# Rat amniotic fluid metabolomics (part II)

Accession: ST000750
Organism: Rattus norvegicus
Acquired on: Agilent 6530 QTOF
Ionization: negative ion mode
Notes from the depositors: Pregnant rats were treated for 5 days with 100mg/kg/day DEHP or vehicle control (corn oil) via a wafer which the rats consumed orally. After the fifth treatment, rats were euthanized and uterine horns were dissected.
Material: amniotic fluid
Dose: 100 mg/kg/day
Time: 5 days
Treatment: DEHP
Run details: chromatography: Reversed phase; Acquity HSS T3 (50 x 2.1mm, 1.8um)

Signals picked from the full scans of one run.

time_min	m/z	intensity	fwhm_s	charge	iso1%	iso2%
0.60	212.021	2.6e3	5	-	-	-
0.61	906.522	2.6e3	2	-	-	-
0.61	912.560	1.7e3	3	-	-	-
0.62	846.552	1.5e3	4	-	-	-
0.65	957.970	3.6e3	8	1	31	-
0.67	231.051	5.2e3	3	-	-	-
0.67	240.063	5.0e3	4	-	-	-
0.67	365.120	4.6e3	3	-	-	-
0.67	278.055	4.2e3	3	-	-	-
0.67	425.080	4.1e3	3	-	-	-
0.67	287.052	4.1e3	3	-	-	-
0.67	114.054	3.5e3	4	-	-	-
0.67	262.059	3.2e3	4	-	-	-
0.67	161.044	3.0e3	4	-	-	-
0.67	539.136	2.7e3	3	-	-	-
0.67	302.019	2.6e3	7	-	-	-
0.67	207.053	2.5e3	3	-	-	-
0.67	673.232	2.0e3	3	-	-	-
0.67	332.061	1.6e3	5	-	-	-
0.67	160.060	1.5e3	3	-	-	-
0.68	147.033	4.8e3	4	-	-	-
0.68	411.108	4.7e3	2	-	-	-
0.68	336.044	4.5e3	2	-	-	-
0.68	163.055	4.5e3	3	-	-	-
0.68	161.008	3.3e3	5	-	-	-
0.68	307.937	2.7e3	5	-	-	-
0.68	211.074	2.4e3	4	-	-	-
0.68	172.000	2.2e3	2	-	-	-
0.68	71.015	2.0e3	3	-	-	-
0.68	99.009	1.5e3	4	-	-	-
0.68	74.026	1.4e3	4	-	-	-
0.68	282.780	1.3e3	4	-	-	-
0.68	344.731	1.1e3	4	-	-	-
0.68	385.877	4.8e3	3	-	-	-
0.68	387.875	4.4e3	3	-	-	-
0.68	202.927	3.7e3	4	-	-	-
0.68	445.834	3.0e3	3	-	-	-
0.68	434.087	2.5e3	3	-	-	-
0.68	443.837	2.4e3	3	-	-	-
0.68	122.986	2.3e3	3	-	-	-
